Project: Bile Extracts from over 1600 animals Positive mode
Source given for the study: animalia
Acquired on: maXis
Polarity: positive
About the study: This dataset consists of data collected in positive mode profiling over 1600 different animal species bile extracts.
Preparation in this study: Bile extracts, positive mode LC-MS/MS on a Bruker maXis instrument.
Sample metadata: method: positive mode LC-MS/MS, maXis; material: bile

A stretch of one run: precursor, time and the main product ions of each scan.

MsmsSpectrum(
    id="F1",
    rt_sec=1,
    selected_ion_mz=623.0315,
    peaks=[(287.9470, 6), (289.9443, 8), (290.9268, 5), (309.9549, 5), (311.9390, 4), (329.9608, 5), (331.9579, 15), (351.9596, 8), (353.9546, 5), (373.9611, 5), (393.9688, 23), (413.9766, 14), (415.9718, 15), (455.9855, 20), (457.9850, 8), (475.9898, 19), (477.9912, 41), (540.0048, 100), (541.0087, 12), (558.0151, 32), (559.0248, 6), (623.0330, 90)]
)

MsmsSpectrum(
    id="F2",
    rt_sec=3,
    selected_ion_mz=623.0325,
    peaks=[(204.9760, 4), (287.9449, 4), (289.9412, 7), (290.9287, 5), (311.9508, 4), (331.9547, 11), (351.9634, 10), (353.9616, 4), (393.9699, 25), (413.9761, 12), (415.9712, 12), (455.9862, 22), (456.9919, 4), (457.9803, 5), (475.9929, 22), (477.9906, 41), (478.9890, 6), (540.0068, 100), (541.0090, 12), (558.0157, 35), (559.0189, 5), (623.0322, 91)]
)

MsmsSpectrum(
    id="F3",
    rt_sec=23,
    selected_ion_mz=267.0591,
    peaks=[(119.0355, 3), (119.0562, 4), (121.0610, 2), (130.0995, 2), (135.0317, 2), (136.0626, 32), (137.0477, 100), (152.0246, 6), (152.0599, 17), (153.0367, 3), (153.0625, 3), (154.1001, 4), (156.0383, 4), (157.0952, 3), (164.0876, 2), (165.1072, 2), (166.0682, 2), (180.0807, 2), (189.0589, 2), (223.1923, 2), (230.1071, 2), (265.1211, 3)]
)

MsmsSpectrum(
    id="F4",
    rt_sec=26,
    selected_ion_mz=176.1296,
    peaks=[(101.0844, 7), (102.0939, 30), (103.0555, 5), (116.0735, 24), (117.0308, 9), (117.0582, 100), (118.0720, 11), (130.0659, 16), (130.1004, 9), (131.1096, 7), (132.0566, 5), (133.0695, 5), (136.0774, 6), (137.0514, 6), (146.0612, 24), (147.0730, 5), (158.0932, 6), (159.1051, 5), (174.0572, 32), (176.1301, 24)]
)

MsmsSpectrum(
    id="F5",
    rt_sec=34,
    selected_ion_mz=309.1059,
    peaks=[(103.0569, 10), (120.0839, 100), (121.0844, 8), (124.0875, 4), (131.0504, 4), (136.0736, 9), (137.0803, 3), (150.0614, 3), (164.0783, 3), (165.0621, 4), (166.0488, 14), (166.0874, 28), (167.0850, 3), (176.0661, 5), (177.0034, 3), (180.0859, 6), (182.0862, 2), (183.0799, 3), (184.0967, 2), (190.1198, 3), (215.0824, 2), (235.0614, 3)]
)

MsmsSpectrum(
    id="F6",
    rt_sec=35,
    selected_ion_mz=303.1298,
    peaks=[(96.0489, 6), (112.0403, 25), (112.0778, 4), (114.0572, 4), (126.0545, 4), (127.0524, 4), (130.0933, 7), (137.0487, 7), (139.0525, 6), (142.0948, 4), (153.0332, 10), (154.0641, 10), (156.1224, 4), (158.1010, 4), (172.0932, 4), (173.0419, 6), (174.0426, 5), (183.0426, 100), (184.0432, 9), (225.0962, 6), (270.1580, 4), (272.1335, 4)]
)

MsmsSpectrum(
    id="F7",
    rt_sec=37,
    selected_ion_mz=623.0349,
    peaks=[(204.9754, 5), (245.9412, 5), (269.9350, 7), (289.9461, 11), (290.9235, 8), (331.9573, 14), (351.9632, 8), (353.9613, 8), (391.9810, 5), (393.9676, 21), (413.9779, 16), (415.9691, 11), (455.9890, 24), (457.9809, 13), (475.9888, 17), (477.9901, 43), (478.9882, 7), (540.0038, 100), (541.0165, 11), (558.0166, 28), (559.0084, 7), (623.0345, 83)]
)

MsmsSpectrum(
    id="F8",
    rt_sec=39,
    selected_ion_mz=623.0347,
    peaks=[(245.9403, 5), (269.9447, 6), (289.9431, 10), (291.9472, 5), (331.9546, 12), (333.9522, 7), (351.9635, 7), (352.9397, 5), (353.9485, 5), (391.9747, 5), (393.9704, 27), (413.9834, 13), (415.9725, 13), (455.9851, 24), (457.9860, 6), (475.9937, 18), (477.9877, 43), (540.0058, 100), (541.0103, 8), (558.0228, 31), (559.0258, 5), (623.0320, 66)]
)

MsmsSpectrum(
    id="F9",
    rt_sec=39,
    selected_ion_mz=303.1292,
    peaks=[(112.0434, 26), (112.0887, 13), (123.0448, 7), (132.1038, 9), (145.0854, 7), (146.0883, 9), (147.9850, 7), (154.0670, 15), (155.0590, 8), (156.0695, 7), (166.0649, 7), (167.0831, 6), (169.9819, 7), (171.0638, 6), (173.9860, 7), (183.0443, 100), (189.1106, 9), (190.1184, 9), (196.0693, 7), (225.0933, 6), (238.1082, 8), (271.1081, 8)]
)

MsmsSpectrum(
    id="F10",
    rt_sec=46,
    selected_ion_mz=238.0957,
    peaks=[(119.0545, 6), (120.0859, 4), (128.0528, 3), (130.0642, 3), (133.0453, 4), (135.0387, 7), (135.0959, 4), (136.0815, 6), (137.0560, 4), (146.0471, 3), (146.0629, 4), (146.1033, 4), (152.0551, 6), (153.0392, 15), (161.0532, 3), (178.0138, 4), (178.0739, 100), (179.0594, 15), (179.1106, 5), (180.0695, 4), (193.0938, 3), (207.0754, 3)]
)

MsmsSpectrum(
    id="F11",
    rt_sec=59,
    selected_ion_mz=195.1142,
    peaks=[(98.0402, 7), (98.0651, 80), (103.0598, 7), (107.0501, 8), (108.0570, 5), (112.0809, 5), (119.0591, 9), (124.0388, 7), (124.0519, 7), (134.0988, 6), (135.0463, 8), (135.0956, 6), (136.0369, 6), (136.0781, 5), (137.0675, 6), (138.0591, 9), (149.1082, 10), (151.0750, 5), (152.0455, 8), (166.0927, 5), (167.1009, 5), (195.1165, 100)]
)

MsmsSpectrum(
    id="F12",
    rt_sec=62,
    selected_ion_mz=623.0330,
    peaks=[(269.9371, 5), (287.9452, 6), (289.9435, 8), (329.9539, 5), (331.9535, 12), (333.9501, 8), (351.9577, 12), (373.9686, 5), (393.9729, 20), (395.9677, 8), (413.9757, 18), (415.9741, 11), (455.9863, 20), (457.9897, 5), (475.9956, 24), (477.9891, 39), (478.9801, 6), (539.8964, 5), (540.0074, 100), (541.0066, 11), (558.0175, 27), (623.0324, 82)]
)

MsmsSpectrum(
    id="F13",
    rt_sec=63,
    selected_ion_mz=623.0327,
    peaks=[(248.9818, 5), (269.9350, 5), (287.9453, 5), (289.9413, 8), (311.9494, 6), (331.9542, 15), (351.9626, 8), (373.9594, 5), (393.9727, 25), (395.9686, 5), (413.9737, 15), (415.9692, 11), (455.9824, 18), (457.9810, 8), (475.9951, 23), (477.9881, 38), (478.9890, 8), (540.0074, 100), (541.0128, 15), (558.0132, 30), (559.0087, 5), (623.0319, 76)]
)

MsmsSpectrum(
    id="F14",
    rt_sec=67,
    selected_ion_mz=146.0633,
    peaks=[(95.0520, 5), (98.0755, 4), (112.0758, 6), (117.0404, 5), (118.0547, 5), (118.0699, 11), (128.0540, 15), (146.0609, 100)]
)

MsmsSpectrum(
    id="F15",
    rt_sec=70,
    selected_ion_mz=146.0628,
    peaks=[(101.0647, 5), (112.0841, 6), (117.0406, 5), (117.0625, 5), (118.0679, 7), (128.0529, 11), (129.0457, 6), (131.0803, 5), (136.0043, 5), (146.0620, 100)]
)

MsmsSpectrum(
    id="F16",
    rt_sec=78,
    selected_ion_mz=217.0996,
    peaks=[(97.0735, 5), (100.0410, 5), (113.0611, 5), (114.0387, 7), (114.0952, 6), (116.0571, 5), (116.0722, 7), (124.0900, 7), (126.0702, 6), (129.0550, 7), (131.0741, 6), (136.0615, 5), (143.0755, 13), (144.0832, 100), (145.0882, 19), (146.0572, 8), (148.0841, 8), (152.0773, 5), (184.1087, 17), (185.1191, 7), (187.0760, 11), (198.1326, 10)]
)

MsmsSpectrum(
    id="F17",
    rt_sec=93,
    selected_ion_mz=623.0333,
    peaks=[(125.9942, 5), (287.9467, 6), (289.9430, 10), (291.9375, 8), (329.9606, 6), (331.9539, 14), (333.9509, 6), (351.9583, 8), (352.9415, 5), (353.9493, 5), (373.9658, 7), (393.9694, 28), (413.9770, 15), (415.9717, 15), (455.9828, 25), (457.9788, 7), (475.9940, 27), (477.9878, 40), (540.0046, 100), (541.0093, 13), (558.0161, 33), (623.0306, 87)]
)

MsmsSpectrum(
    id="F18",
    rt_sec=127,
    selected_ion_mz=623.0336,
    peaks=[(269.9386, 5), (287.9524, 5), (289.9507, 6), (329.9570, 6), (331.9528, 14), (333.9536, 5), (351.9553, 11), (353.9560, 7), (391.9811, 4), (393.9706, 25), (395.9614, 6), (413.9789, 16), (415.9715, 17), (455.9864, 21), (457.9830, 6), (475.9924, 24), (477.9907, 38), (478.9931, 6), (540.0067, 100), (541.0058, 9), (558.0178, 29), (623.0338, 84)]
)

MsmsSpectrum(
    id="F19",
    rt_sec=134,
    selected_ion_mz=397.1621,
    peaks=[(102.9525, 6), (124.0842, 7), (130.0857, 7), (136.0661, 11), (137.0652, 8), (138.0602, 9), (152.0745, 82), (153.0797, 9), (154.0343, 8), (180.0333, 7), (180.0658, 100), (181.0707, 6), (188.0549, 21), (189.0592, 6), (196.0805, 6), (212.0909, 40), (231.1271, 6), (256.1037, 6), (266.0865, 30), (267.0944, 7), (287.1067, 9), (288.1171, 6)]
)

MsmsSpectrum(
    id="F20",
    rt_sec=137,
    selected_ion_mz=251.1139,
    peaks=[(95.0705, 5), (110.0404, 8), (120.0850, 16), (122.0245, 5), (122.0448, 8), (132.0539, 5), (132.0816, 10), (136.0171, 18), (137.0058, 5), (137.0744, 7), (139.0487, 5), (151.0345, 6), (151.0618, 7), (153.0432, 100), (154.0296, 26), (162.1015, 5), (182.1288, 6), (192.0861, 16), (192.1145, 5), (206.1168, 7), (207.1096, 8), (251.1127, 35)]
)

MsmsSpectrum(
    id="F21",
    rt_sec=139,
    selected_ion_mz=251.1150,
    peaks=[(104.9780, 7), (110.0397, 26), (114.0588, 13), (120.0839, 11), (122.0338, 15), (122.0544, 8), (132.0793, 10), (136.0203, 22), (140.0485, 20), (152.0606, 8), (153.0425, 100), (154.0298, 58), (155.0246, 7), (165.0356, 7), (165.1073, 8), (191.0887, 10), (192.0938, 28), (193.1069, 10), (204.1130, 10), (217.0729, 7), (221.1022, 9), (251.1143, 54)]
)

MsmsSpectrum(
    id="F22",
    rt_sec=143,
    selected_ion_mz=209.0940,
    peaks=[(103.0582, 20), (106.0753, 3), (110.0627, 6), (117.0490, 4), (120.0846, 100), (121.0551, 4), (121.0815, 11), (134.1001, 5), (146.0698, 9), (149.1163, 6), (150.1023, 7), (151.0780, 3), (154.0986, 4), (166.0922, 6), (168.0702, 4), (178.0992, 13), (182.0602, 3), (189.0683, 4), (190.1250, 3), (191.0518, 4), (191.1185, 5), (193.0654, 4)]
)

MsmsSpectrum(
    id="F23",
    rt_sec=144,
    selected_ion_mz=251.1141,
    peaks=[(98.0441, 3), (110.0395, 17), (120.0875, 8), (132.0859, 7), (133.0782, 3), (136.0175, 13), (136.0809, 3), (140.0468, 17), (152.9990, 3), (153.0441, 100), (154.0312, 31), (155.0293, 6), (158.0461, 3), (160.1218, 3), (166.0545, 3), (190.0978, 5), (193.0668, 3), (208.1103, 5), (209.1132, 3), (234.0809, 3), (235.0972, 3), (251.1125, 27)]
)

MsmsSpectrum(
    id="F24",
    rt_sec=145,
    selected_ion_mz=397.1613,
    peaks=[(130.0910, 4), (136.0706, 4), (152.0740, 100), (153.0747, 11), (162.0842, 4), (164.0750, 3), (180.0671, 78), (181.0752, 7), (184.0787, 4), (188.0591, 7), (197.1312, 6), (206.0695, 5), (212.0938, 49), (213.1014, 5), (248.0823, 5), (266.0880, 24), (267.0945, 3), (287.1036, 5), (317.1108, 5), (349.1448, 3), (379.1384, 9), (395.1550, 4)]
)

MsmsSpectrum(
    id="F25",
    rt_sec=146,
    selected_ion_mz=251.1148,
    peaks=[(110.0394, 24), (111.0413, 3), (120.0818, 3), (132.0811, 3), (136.0168, 17), (140.0504, 10), (141.0562, 4), (146.0583, 3), (150.0586, 3), (153.0440, 100), (153.9933, 3), (154.0276, 31), (155.0357, 4), (164.0720, 3), (165.0437, 3), (166.0947, 3), (190.0809, 3), (191.0939, 3), (192.0911, 6), (208.1241, 4), (234.0817, 3), (251.1149, 18)]
)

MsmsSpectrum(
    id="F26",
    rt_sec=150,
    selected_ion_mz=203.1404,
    peaks=[(109.0358, 5), (110.0623, 6), (116.0497, 6), (117.0604, 4), (125.0477, 4), (128.0519, 11), (132.0867, 4), (144.0435, 15), (145.0770, 4), (157.0767, 32), (158.0844, 5), (159.0961, 5), (160.0441, 3), (163.0806, 4), (172.0421, 25), (172.1037, 5), (173.0475, 3), (187.1297, 5), (190.0511, 100), (191.0553, 9), (201.0581, 5), (201.1006, 8)]
)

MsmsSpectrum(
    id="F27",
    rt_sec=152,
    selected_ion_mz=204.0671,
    peaks=[(115.0434, 2), (116.0548, 5), (118.0655, 3), (124.0816, 3), (127.0509, 4), (128.0550, 9), (129.0504, 5), (130.0641, 6), (140.0491, 3), (142.0647, 3), (144.0226, 3), (144.0438, 13), (146.0641, 5), (157.0789, 15), (170.0587, 3), (172.0420, 26), (173.0432, 4), (174.0771, 2), (178.0736, 3), (188.0560, 2), (190.0511, 100), (191.0559, 14)]
)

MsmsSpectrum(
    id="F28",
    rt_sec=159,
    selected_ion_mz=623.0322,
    peaks=[(204.9752, 4), (289.9428, 8), (290.9276, 5), (291.9372, 5), (329.9653, 5), (331.9554, 17), (333.9532, 5), (351.9630, 8), (373.9648, 7), (393.9712, 20), (413.9787, 18), (415.9715, 18), (455.9868, 22), (457.9847, 5), (475.9959, 25), (477.9860, 31), (478.9836, 7), (540.0059, 100), (541.0026, 10), (558.0137, 28), (559.0176, 5), (623.0289, 92)]
)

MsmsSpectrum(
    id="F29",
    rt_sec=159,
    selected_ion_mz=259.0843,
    peaks=[(103.0555, 6), (145.0612, 5), (158.0692, 8), (170.0721, 47), (171.0719, 8), (173.0749, 5), (184.0715, 5), (188.0839, 59), (189.0861, 20), (190.0922, 4), (214.0629, 43), (214.1245, 5), (215.0593, 6), (216.0782, 7), (229.0705, 5), (230.0786, 5), (231.0900, 5), (232.0727, 100), (233.0787, 20), (234.0890, 8), (241.0705, 5), (259.0828, 79)]
)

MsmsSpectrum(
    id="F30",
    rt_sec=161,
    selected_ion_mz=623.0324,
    peaks=[(125.9966, 5), (204.9769, 6), (269.9350, 7), (289.9419, 7), (290.9288, 4), (291.9376, 6), (331.9564, 11), (351.9566, 9), (373.9613, 4), (393.9723, 25), (413.9766, 13), (415.9727, 12), (455.9903, 16), (457.9797, 6), (475.9937, 26), (477.9879, 40), (478.9922, 6), (540.0031, 100), (541.0101, 12), (558.0150, 30), (559.0059, 4), (623.0334, 75)]
)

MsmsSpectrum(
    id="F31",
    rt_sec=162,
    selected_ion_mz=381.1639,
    peaks=[(112.0779, 5), (122.0628, 5), (124.0785, 6), (138.0590, 19), (152.0735, 100), (153.0784, 10), (154.0546, 9), (166.0537, 10), (178.0752, 8), (180.0661, 86), (181.0724, 6), (187.0943, 7), (189.0698, 8), (192.0911, 6), (198.0737, 20), (199.0788, 7), (201.0695, 7), (231.1042, 6), (244.1003, 5), (259.0697, 6), (264.1136, 6), (332.1413, 7)]
)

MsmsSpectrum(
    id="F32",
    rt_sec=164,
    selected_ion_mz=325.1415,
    peaks=[(108.0889, 5), (140.0711, 5), (145.0811, 6), (146.0306, 4), (147.0799, 6), (147.0933, 7), (152.0346, 5), (152.0646, 5), (152.1017, 5), (153.0462, 13), (173.0801, 10), (175.0902, 9), (178.0826, 5), (191.0837, 100), (192.0875, 16), (194.0823, 5), (195.0889, 5), (213.1102, 5), (236.0595, 5), (251.0468, 5), (307.1326, 7), (325.1406, 5)]
)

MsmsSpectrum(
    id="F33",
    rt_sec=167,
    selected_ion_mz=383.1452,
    peaks=[(108.0501, 12), (136.0426, 100), (137.0463, 9), (138.0556, 29), (150.0590, 19), (152.0481, 11), (152.0698, 15), (154.0493, 13), (166.0539, 42), (168.0677, 10), (180.0717, 12), (184.0696, 15), (196.0629, 61), (214.0748, 29), (215.0822, 15), (245.0889, 11), (259.0699, 13), (273.0899, 12), (301.0791, 15), (319.0916, 21), (321.1020, 16), (351.1182, 36)]
)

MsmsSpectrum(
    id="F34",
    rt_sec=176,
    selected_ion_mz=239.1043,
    peaks=[(105.0699, 7), (123.0949, 8), (134.0609, 12), (135.0686, 15), (148.0379, 10), (162.0585, 97), (163.0588, 11), (179.0780, 9), (179.1059, 7), (180.0659, 58), (181.0699, 16), (190.0506, 40), (191.0504, 9), (194.0876, 12), (194.1315, 8), (195.1125, 7), (197.1069, 6), (197.1263, 6), (207.0728, 13), (208.0613, 100), (209.0664, 11), (222.0667, 6)]
)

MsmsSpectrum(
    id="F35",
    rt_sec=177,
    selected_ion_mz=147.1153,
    peaks=[(104.0573, 8), (118.0638, 7), (128.0529, 91), (129.0378, 12), (129.0579, 21), (130.0711, 7), (130.0899, 12), (145.0780, 100)]
)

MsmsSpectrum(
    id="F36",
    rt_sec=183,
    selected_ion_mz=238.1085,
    peaks=[(103.0606, 13), (119.0516, 3), (120.0852, 100), (121.0845, 14), (125.1140, 4), (132.0852, 4), (136.1175, 3), (148.0455, 3), (148.1005, 3), (149.0661, 4), (162.0566, 9), (166.1024, 3), (175.0758, 3), (177.0619, 3), (180.0647, 9), (180.1027, 3), (188.0692, 3), (190.0512, 14), (193.0945, 5), (206.0544, 3), (208.0524, 5), (227.0965, 6)]
)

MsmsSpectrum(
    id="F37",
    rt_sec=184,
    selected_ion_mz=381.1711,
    peaks=[(120.0489, 9), (138.0585, 17), (152.0392, 7), (152.0736, 100), (166.0893, 9), (180.0686, 79), (181.0663, 12), (198.0788, 27), (217.0958, 6), (221.0622, 7), (226.0770, 6), (229.1001, 7), (245.0969, 11), (257.0935, 8), (271.1116, 16), (272.0821, 11), (273.0832, 8), (281.0907, 17), (287.0997, 7), (299.1039, 9), (345.2054, 9), (347.1274, 9)]
)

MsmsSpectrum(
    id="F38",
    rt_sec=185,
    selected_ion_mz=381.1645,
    peaks=[(120.0487, 10), (138.0606, 11), (148.0475, 6), (152.0742, 100), (153.0754, 13), (154.0809, 5), (166.0935, 5), (180.0659, 71), (181.0670, 10), (182.0816, 5), (198.0789, 31), (199.0840, 8), (206.1040, 14), (226.0884, 7), (229.1036, 5), (234.0919, 5), (244.0904, 5), (245.0927, 8), (257.0901, 6), (271.1113, 9), (299.1032, 13), (345.2085, 5)]
)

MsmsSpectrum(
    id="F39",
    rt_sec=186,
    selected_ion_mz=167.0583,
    peaks=[(103.0646, 23), (107.0562, 25), (108.0601, 12), (110.0659, 13), (115.0080, 18), (120.0806, 18), (121.0332, 19), (132.9936, 16), (133.0186, 30), (135.0173, 20), (149.0240, 12), (149.0550, 12), (151.0274, 100), (152.0222, 13), (167.0610, 44)]
)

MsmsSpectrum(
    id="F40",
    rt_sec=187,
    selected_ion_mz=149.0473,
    peaks=[(104.9570, 16), (115.0065, 21), (118.0591, 17), (119.0667, 23), (133.0145, 100), (133.9970, 22), (134.0213, 19), (135.0046, 30)]
)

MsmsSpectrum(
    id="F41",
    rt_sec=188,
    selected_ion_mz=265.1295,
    peaks=[(110.0382, 21), (120.0800, 4), (122.0404, 4), (130.0681, 5), (136.0150, 23), (137.0231, 4), (137.0501, 6), (140.0462, 16), (141.0553, 5), (151.1236, 5), (153.0428, 100), (154.0311, 40), (158.0655, 4), (164.0763, 8), (173.0459, 6), (173.0803, 5), (184.0755, 4), (186.0955, 5), (205.0981, 7), (222.1203, 5), (240.1115, 5), (265.1295, 40)]
)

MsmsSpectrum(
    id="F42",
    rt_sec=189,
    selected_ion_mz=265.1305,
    peaks=[(110.0393, 20), (117.0628, 4), (122.0359, 9), (132.0722, 4), (136.0173, 23), (140.0515, 9), (152.9955, 10), (153.0435, 100), (154.0273, 23), (159.0806, 5), (162.0614, 5), (185.0728, 4), (188.1201, 4), (189.0958, 5), (190.0912, 6), (195.0869, 4), (205.0608, 4), (206.0985, 5), (222.1262, 5), (246.1357, 4), (249.1190, 4), (265.1299, 23)]
)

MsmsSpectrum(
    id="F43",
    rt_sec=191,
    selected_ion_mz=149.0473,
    peaks=[(104.9884, 54), (115.0050, 100), (129.0780, 40), (133.0185, 99)]
)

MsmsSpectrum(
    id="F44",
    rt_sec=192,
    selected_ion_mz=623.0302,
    peaks=[(125.9974, 4), (269.9394, 10), (287.9449, 6), (289.9449, 9), (291.9362, 5), (329.9654, 4), (331.9544, 12), (351.9660, 8), (353.9561, 5), (393.9674, 23), (395.9692, 7), (413.9767, 18), (415.9712, 19), (455.9886, 19), (457.9794, 9), (475.9935, 27), (477.9874, 39), (540.0059, 100), (541.0115, 14), (558.0125, 35), (559.0234, 9), (623.0344, 91)]
)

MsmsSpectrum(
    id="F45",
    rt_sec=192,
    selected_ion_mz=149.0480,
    peaks=[(130.0687, 23), (133.0174, 100), (138.1124, 24)]
)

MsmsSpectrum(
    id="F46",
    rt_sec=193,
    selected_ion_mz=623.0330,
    peaks=[(269.9330, 6), (287.9538, 5), (289.9460, 9), (291.9407, 5), (311.9461, 6), (329.9555, 5), (331.9523, 17), (333.9479, 9), (351.9607, 14), (393.9694, 25), (395.9627, 6), (413.9763, 19), (415.9725, 21), (455.9904, 17), (457.9832, 7), (475.9882, 24), (477.9896, 42), (539.9080, 6), (540.0071, 100), (541.0073, 15), (558.0109, 34), (623.0316, 88)]
)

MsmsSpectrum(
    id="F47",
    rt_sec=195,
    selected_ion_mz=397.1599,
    peaks=[(108.0470, 15), (136.0422, 56), (138.0578, 27), (150.0567, 24), (152.0739, 100), (153.0734, 10), (154.0537, 23), (166.0525, 42), (168.0670, 48), (180.0697, 26), (198.0750, 9), (210.0694, 14), (212.0950, 36), (228.0874, 35), (229.0966, 12), (245.0898, 8), (255.0764, 9), (273.0891, 19), (301.0799, 15), (305.1138, 13), (333.1002, 10), (365.1302, 18)]
)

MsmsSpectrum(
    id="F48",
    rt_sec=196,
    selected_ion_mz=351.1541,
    peaks=[(162.0615, 19), (210.0945, 14), (212.1047, 20), (214.0956, 17), (227.0777, 12), (227.1212, 19), (228.0923, 19), (228.1191, 12), (239.1062, 16), (240.0849, 14), (240.1137, 14), (241.0982, 100), (242.1019, 23), (255.1135, 93), (256.1021, 41), (257.0971, 12), (283.1071, 46), (284.0946, 17), (287.1292, 15), (288.1174, 12), (289.1174, 12), (301.1154, 26)]
)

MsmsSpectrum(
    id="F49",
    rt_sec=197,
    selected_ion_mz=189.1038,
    peaks=[(117.0566, 2), (118.0678, 2), (129.0430, 11), (130.0400, 4), (130.0673, 5), (131.0604, 3), (132.0502, 2), (140.0546, 4), (142.0567, 7), (144.0685, 5), (145.0793, 2), (149.0533, 2), (151.0349, 5), (156.0338, 4), (156.0725, 29), (157.0780, 100), (158.0828, 13), (169.0380, 22)]
)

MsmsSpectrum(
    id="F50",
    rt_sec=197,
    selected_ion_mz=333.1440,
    peaks=[(149.0619, 5), (176.0838, 76), (177.0857, 9), (182.1297, 18), (188.0747, 5), (194.1331, 6), (196.1445, 22), (204.1148, 13), (214.0903, 5), (218.1248, 15), (219.1360, 100), (220.1431, 34), (227.0774, 6), (228.0919, 7), (228.1115, 8), (240.0892, 6), (241.0978, 15), (255.1062, 11), (256.0955, 12), (273.1301, 5), (300.1047, 36), (301.1091, 9)]
)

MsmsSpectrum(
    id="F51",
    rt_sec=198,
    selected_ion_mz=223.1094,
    peaks=[(103.0554, 10), (105.0351, 7), (105.0737, 6), (110.0661, 7), (113.0702, 5), (120.0832, 100), (121.0828, 7), (149.0618, 4), (150.0535, 6), (151.0283, 5), (159.0626, 5), (160.0923, 4), (164.0835, 11), (165.1104, 6), (166.0590, 4), (166.0925, 9), (177.0838, 4), (177.1411, 9), (179.1203, 5), (180.1443, 4), (196.1059, 4), (200.0868, 5)]
)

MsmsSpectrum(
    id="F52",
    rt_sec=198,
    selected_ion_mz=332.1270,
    peaks=[(136.0794, 2), (163.0693, 3), (164.0774, 3), (175.0850, 3), (176.0838, 100), (177.0892, 11), (182.1314, 10), (196.1460, 19), (201.0999, 3), (204.1149, 16), (218.1293, 19), (219.1376, 89), (220.1428, 25), (221.1465, 4), (228.1067, 3), (236.1362, 3), (240.0840, 5), (242.0886, 3), (255.1097, 6), (256.1001, 4), (300.1005, 29), (301.1042, 5)]
)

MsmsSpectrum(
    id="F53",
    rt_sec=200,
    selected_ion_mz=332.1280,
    peaks=[(146.0678, 12), (149.0618, 16), (158.0642, 15), (159.0862, 14), (176.0833, 100), (177.0824, 12), (183.0844, 11), (183.1307, 13), (196.1454, 22), (218.1264, 16), (219.1380, 96), (220.1429, 18), (228.0962, 13), (229.0853, 12), (245.0908, 13), (246.0960, 11), (255.1057, 21), (274.1000, 11), (300.0973, 37), (301.1042, 13), (305.1142, 27), (332.1236, 15)]
)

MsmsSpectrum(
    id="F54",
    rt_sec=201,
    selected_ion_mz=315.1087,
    peaks=[(126.0245, 11), (155.0678, 7), (159.0938, 100), (160.0975, 13), (184.0897, 92), (185.0727, 8), (185.0942, 18), (187.0903, 7), (199.0911, 10), (205.0998, 7), (212.0844, 6), (213.0952, 6), (214.0979, 8), (216.1159, 11), (217.1079, 6), (224.0988, 6), (258.0848, 45), (259.0901, 11), (270.0674, 8), (272.0871, 10), (283.0793, 26), (315.1060, 31)]
)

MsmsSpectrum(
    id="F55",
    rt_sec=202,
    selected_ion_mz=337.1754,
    peaks=[(124.0768, 9), (136.0396, 2), (136.0788, 42), (150.0641, 2), (154.0932, 2), (164.0740, 100), (165.0747, 12), (182.0576, 3), (182.0833, 17), (255.0689, 5)]
)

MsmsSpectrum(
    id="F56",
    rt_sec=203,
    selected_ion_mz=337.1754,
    peaks=[(95.0892, 4), (124.0758, 9), (136.0777, 32), (138.0592, 5), (139.0608, 5), (152.0478, 5), (164.0725, 100), (165.0771, 14), (180.0379, 5), (180.0679, 6), (182.0821, 13), (192.1034, 4), (195.1396, 4), (201.1062, 10), (204.0663, 4), (207.0794, 5), (209.1291, 4), (212.1567, 4), (223.1490, 5), (255.0593, 22), (275.1232, 4), (310.1486, 5)]
)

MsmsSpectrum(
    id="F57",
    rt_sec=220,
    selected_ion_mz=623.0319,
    peaks=[(125.9951, 5), (147.1165, 7), (175.1203, 10), (269.9391, 5), (287.9482, 5), (289.9411, 7), (291.9425, 5), (331.9540, 15), (351.9589, 12), (353.9549, 5), (393.9699, 22), (395.9651, 6), (413.9760, 14), (415.9717, 16), (455.9884, 20), (457.9843, 6), (475.9938, 24), (477.9885, 39), (540.0044, 95), (541.0108, 12), (558.0163, 35), (623.0307, 100)]
)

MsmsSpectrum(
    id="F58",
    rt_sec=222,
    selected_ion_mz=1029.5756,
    peaks=[(335.2364, 2), (337.2518, 12), (338.2558, 3), (460.2505, 6), (462.2657, 100), (463.2692, 28), (464.2673, 7), (478.2602, 14), (479.2649, 4), (480.2757, 56), (481.2790, 15), (482.2768, 4), (496.2711, 11), (497.2734, 3), (498.2863, 38), (499.2901, 10), (500.2880, 3), (514.2825, 9), (515.2850, 2), (516.2966, 14), (517.2999, 4)]
)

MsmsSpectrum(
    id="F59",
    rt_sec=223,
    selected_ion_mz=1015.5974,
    peaks=[(319.2412, 3), (337.2496, 15), (338.2530, 7), (462.2664, 100), (463.1742, 3), (463.2691, 31), (464.2691, 11), (465.2803, 3), (480.2770, 36), (481.2813, 13), (482.2771, 4), (498.2884, 18), (499.2924, 5), (516.3008, 6)]
)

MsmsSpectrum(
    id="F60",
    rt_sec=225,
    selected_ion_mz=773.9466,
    peaks=[(319.2418, 3), (337.2517, 16), (338.2554, 4), (462.2654, 100), (463.2684, 30), (464.2672, 9), (480.2758, 43), (481.2794, 13), (482.2773, 4), (498.2863, 28), (499.2901, 9), (500.2898, 3), (516.2974, 11), (517.3010, 4)]
)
